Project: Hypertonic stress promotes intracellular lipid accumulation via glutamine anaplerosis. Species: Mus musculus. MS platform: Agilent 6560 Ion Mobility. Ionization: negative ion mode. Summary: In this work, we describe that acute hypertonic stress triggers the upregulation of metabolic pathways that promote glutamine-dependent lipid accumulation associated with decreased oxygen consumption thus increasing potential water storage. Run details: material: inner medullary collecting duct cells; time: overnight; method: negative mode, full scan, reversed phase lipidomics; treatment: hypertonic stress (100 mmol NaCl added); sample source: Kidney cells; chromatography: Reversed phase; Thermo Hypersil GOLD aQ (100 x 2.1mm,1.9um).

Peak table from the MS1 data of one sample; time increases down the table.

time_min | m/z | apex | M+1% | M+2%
3.63 | 869.0514 | 7.5e3 | - | -
3.63 | 795.0439 | 7.5e3 | - | -
3.64 | 477.0175 | 1.0e4 | - | -
3.64 | 491.0157 | 9.9e3 | - | -
3.64 | 523.0172 | 9.0e3 | - | -
3.64 | 735.0401 | 8.9e3 | - | -
3.64 | 767.0430 | 8.2e3 | - | -
3.64 | 823.0454 | 7.8e3 | - | -
3.64 | 274.9958 | 7.8e3 | - | -
3.64 | 829.0478 | 7.7e3 | - | -
3.66 | 515.0195 | 1.2e4 | - | -
3.66 | 499.0162 | 1.1e4 | - | -
3.66 | 581.0241 | 1.0e4 | - | -
3.66 | 605.0272 | 9.5e3 | - | -
3.66 | 755.0414 | 9.3e3 | - | -
3.66 | 731.0388 | 7.8e3 | - | -
3.66 | 343.0012 | 7.6e3 | - | -
3.66 | 813.0468 | 7.4e3 | - | -
3.66 | 817.0483 | 7.4e3 | - | -
3.68 | 603.0244 | 8.5e3 | - | -
3.68 | 336.9995 | 8.1e3 | - | -
3.71 | 781.0443 | 7.5e3 | - | -
3.73 | 273.0082 | 8.0e3 | - | -
3.74 | 313.1679 | 1.2e4 | - | -
3.74 | 367.0056 | 9.0e3 | - | -
3.74 | 363.0094 | 8.4e3 | - | -
3.74 | 377.0083 | 7.8e3 | - | -
3.74 | 805.0449 | 7.6e3 | - | -
3.76 | 194.0819 | 1.2e4 | - | -
3.78 | 504.3176 | 2.1e4 | 27 | -
3.79 | 586.3144 | 8.5e3 | - | -
3.83 | 271.1909 | 1.5e4 | - | -
3.83 | 113.0605 | 1.1e4 | - | -
3.86 | 959.5977 | 9.8e3 | 52 | -
3.88 | 241.0090 | 1.0e4 | - | -
3.89 | 780.5627 | 2.1e4 | 53 | -
3.91 | 618.3853 | 8.5e3 | - | -
3.91 | 499.3039 | 8.1e3 | - | -
3.93 | 161.0455 | 1.7e4 | - | -
3.93 | 620.4008 | 8.6e3 | - | -
3.94 | 173.0450 | 1.9e4 | - | -
3.94 | 556.3290 | 1.1e4 | 42 | -
3.94 | 159.0661 | 9.6e3 | - | -
3.94 | 1382.9976 | 9.0e3 | 83 | 44
3.94 | 245.1027 | 8.0e3 | - | -
3.96 | 145.0503 | 2.1e4 | - | -
3.96 | 162.9828 | 1.0e4 | - | -
3.96 | 231.0870 | 8.8e3 | - | -
3.97 | 528.2741 | 1.1e4 | 36 | -
3.97 | 606.3854 | 1.0e4 | - | -
3.97 | 273.0146 | 8.4e3 | - | -
3.99 | 187.0607 | 8.0e3 | - | -
4.01 | 452.2770 | 1.5e4 | 30 | -
4.01 | 174.9559 | 1.4e4 | - | -
4.01 | 481.2577 | 1.0e4 | - | -
4.01 | 215.0921 | 9.3e3 | - | -
4.04 | 285.2066 | 1.7e4 | - | -
4.04 | 562.3153 | 1.2e4 | 48 | -
4.06 | 265.1475 | 1.0e4 | - | -
4.07 | 911.5960 | 1.0e4 | 57 | -
4.09 | 985.6123 | 1.7e4 | 67 | 27
4.09 | 321.2427 | 1.0e4 | - | -
4.09 | 297.1532 | 9.9e3 | - | -
4.11 | 1049.6640 | 7.5e3 | 67 | -
4.12 | 786.5187 | 1.8e4 | 49 | -
4.14 | 150.0420 | 7.5e3 | - | -
4.16 | 552.3090 | 8.9e3 | - | -
4.21 | 566.3115 | 9.2e3 | - | -
4.22 | 295.2273 | 2.0e4 | 20 | -
4.22 | 389.2555 | 1.9e4 | 27 | -
4.22 | 297.2430 | 1.5e4 | - | -
4.26 | 961.6118 | 1.3e4 | 59 | -
4.26 | 616.3287 | 1.2e4 | 46 | -
4.26 | 1025.5631 | 8.9e3 | 62 | -
4.26 | 317.2111 | 8.0e3 | - | -
4.27 | 595.2888 | 1.7e4 | 42 | -
4.27 | 993.5926 | 1.2e4 | 55 | -
4.27 | 1017.5935 | 8.4e3 | 66 | -
4.31 | 299.2223 | 1.3e4 | - | -
4.37 | 521.3516 | 7.8e3 | - | -
4.39 | 568.2654 | 1.3e4 | - | -
4.39 | 347.2588 | 7.6e3 | - | -
4.41 | 1001.5626 | 1.4e4 | 62 | -
4.42 | 504.3091 | 1.5e4 | - | -
4.42 | 284.2232 | 7.5e3 | - | -
4.44 | 409.2368 | 9.4e3 | - | -
4.44 | 415.2707 | 8.3e3 | - | -
4.46 | 515.0201 | 7.6e3 | - | -
4.47 | 327.2532 | 7.7e3 | - | -
4.54 | 571.2883 | 1.6e4 | 38 | -
4.60 | 488.2779 | 1.1e4 | - | -
4.60 | 331.0030 | 8.0e3 | - | -
4.62 | 488.3216 | 1.2e4 | 33 | -
4.62 | 534.3265 | 7.8e3 | - | -
4.64 | 313.2378 | 9.0e3 | - | -
4.64 | 146.9656 | 7.9e3 | - | -
4.64 | 324.9992 | 7.8e3 | - | -
4.65 | 559.3739 | 8.7e3 | - | -
4.65 | 336.9979 | 7.9e3 | - | -
4.69 | 506.2884 | 8.2e3 | - | -
4.69 | 273.0126 | 7.5e3 | - | -
4.70 | 264.9914 | 8.4e3 | - | -
4.72 | 269.0006 | 8.8e3 | - | -
4.72 | 276.9961 | 8.5e3 | - | -
4.72 | 369.0023 | 8.2e3 | - | -
4.74 | 417.2104 | 2.0e4 | 31 | -
4.75 | 650.4025 | 9.8e3 | - | -
4.77 | 464.2780 | 1.1e4 | - | -
4.77 | 483.0181 | 8.2e3 | - | -
4.79 | 242.9886 | 8.5e3 | - | -
4.79 | 244.9954 | 8.2e3 | - | -
4.80 | 286.9993 | 1.0e4 | - | -
4.80 | 274.9978 | 8.1e3 | - | -
4.80 | 285.0005 | 8.0e3 | - | -
4.80 | 497.0202 | 7.7e3 | - | -
4.82 | 417.0135 | 8.2e3 | - | -
4.82 | 335.0058 | 7.9e3 | - | -
4.89 | 273.0108 | 7.8e3 | - | -
4.89 | 550.3500 | 7.6e3 | 45 | -
4.95 | 623.3202 | 1.5e4 | 38 | -
4.95 | 512.3356 | 1.3e4 | - | -
4.97 | 1087.6916 | 1.2e4 | 66 | -
4.99 | 997.6245 | 8.5e3 | 60 | -
5.00 | 608.3181 | 1.6e4 | 37 | -
5.00 | 557.3207 | 1.4e4 | 36 | -
5.05 | 1023.6397 | 8.4e3 | 63 | -
5.07 | 339.2900 | 1.1e4 | - | -
5.07 | 327.2534 | 7.9e3 | - | -
5.09 | 973.6249 | 1.8e4 | 56 | 19
5.10 | 538.3501 | 8.7e3 | - | -
5.12 | 1068.7207 | 1.9e4 | 66 | -
5.12 | 617.3644 | 1.1e4 | - | -
5.14 | 641.3767 | 1.7e4 | - | -
5.15 | 980.6688 | 1.8e4 | 54 | -
5.15 | 1030.6833 | 7.9e3 | 64 | -
5.15 | 535.3048 | 7.7e3 | 54 | -
5.17 | 512.3621 | 1.6e4 | - | -
5.17 | 590.3764 | 1.0e4 | - | -
5.19 | 583.3344 | 1.1e4 | - | -
5.19 | 1616.0817 | 8.0e3 | 84 | 48
5.19 | 1623.1251 | 7.9e3 | 80 | -
5.19 | 1100.7731 | 7.9e3 | - | -
5.19 | 1093.7294 | 7.7e3 | - | -
5.22 | 634.3336 | 1.5e4 | 44 | -
5.22 | 273.0140 | 7.6e3 | - | -
5.25 | 423.3838 | 1.7e4 | 33 | -
5.27 | 1013.7281 | 9.7e3 | 60 | -
5.30 | 999.6402 | 2.1e4 | 59 | 25
5.30 | 664.4179 | 1.0e4 | 52 | -
5.30 | 276.9944 | 8.0e3 | - | -
5.32 | 271.2274 | 1.4e4 | - | -
5.32 | 553.3246 | 9.0e3 | - | -
5.32 | 254.9871 | 9.0e3 | - | -
5.33 | 964.6374 | 1.9e4 | 60 | -
5.33 | 264.9921 | 8.5e3 | - | -
5.35 | 957.5944 | 1.8e4 | 53 | -
5.35 | 546.2811 | 1.4e4 | 31 | -
5.37 | 299.0001 | 8.3e3 | - | -
5.37 | 369.3003 | 7.5e3 | - | -
5.38 | 473.0111 | 7.8e3 | - | -
5.40 | 411.0110 | 7.8e3 | - | -
5.42 | 487.3093 | 9.6e3 | - | -
5.42 | 242.9911 | 8.8e3 | - | -
5.42 | 363.0081 | 8.7e3 | - | -
5.45 | 713.3520 | 8.0e3 | - | -
5.45 | 532.3420 | 7.9e3 | - | -
5.50 | 516.3108 | 1.4e4 | 39 | -
5.50 | 242.9873 | 7.5e3 | - | -
5.55 | 594.3418 | 1.5e4 | 38 | -
5.55 | 543.3407 | 1.0e4 | - | -
5.57 | 274.9948 | 8.2e3 | - | -
5.58 | 297.2430 | 1.3e4 | - | -
5.62 | 917.6344 | 1.4e4 | 55 | -
5.63 | 491.3225 | 1.1e4 | - | -
5.63 | 336.9982 | 8.0e3 | - | -
5.65 | 273.0104 | 8.6e3 | - | -
5.65 | 317.0041 | 8.1e3 | - | -
5.67 | 600.3849 | 1.6e4 | 31 | -
5.67 | 919.6486 | 7.8e3 | - | -
5.70 | 506.2860 | 8.0e3 | - | -
5.70 | 299.0004 | 7.5e3 | - | -
5.72 | 273.0151 | 8.1e3 | - | -
5.73 | 945.6652 | 1.2e4 | 58 | -
5.75 | 466.2942 | 1.5e4 | 33 | -
5.78 | 580.3609 | 1.8e4 | 31 | -
5.78 | 389.0059 | 7.5e3 | - | -
5.80 | 241.0079 | 1.0e4 | - | -
5.80 | 276.9919 | 9.5e3 | - | -
5.80 | 512.3344 | 7.4e3 | - | -
5.82 | 435.2877 | 8.8e3 | - | -
5.82 | 517.3371 | 8.6e3 | - | -
5.82 | 359.0044 | 8.4e3 | - | -
5.85 | 511.3034 | 1.9e4 | - | -
5.88 | 227.2012 | 1.0e4 | - | -
5.88 | 421.0140 | 7.9e3 | - | -
5.88 | 403.0101 | 7.5e3 | - | -
5.88 | 557.0271 | 7.5e3 | - | -
5.90 | 361.0075 | 8.4e3 | - | -
5.92 | 623.4151 | 1.3e4 | 49 | -
5.92 | 286.9970 | 1.0e4 | - | -
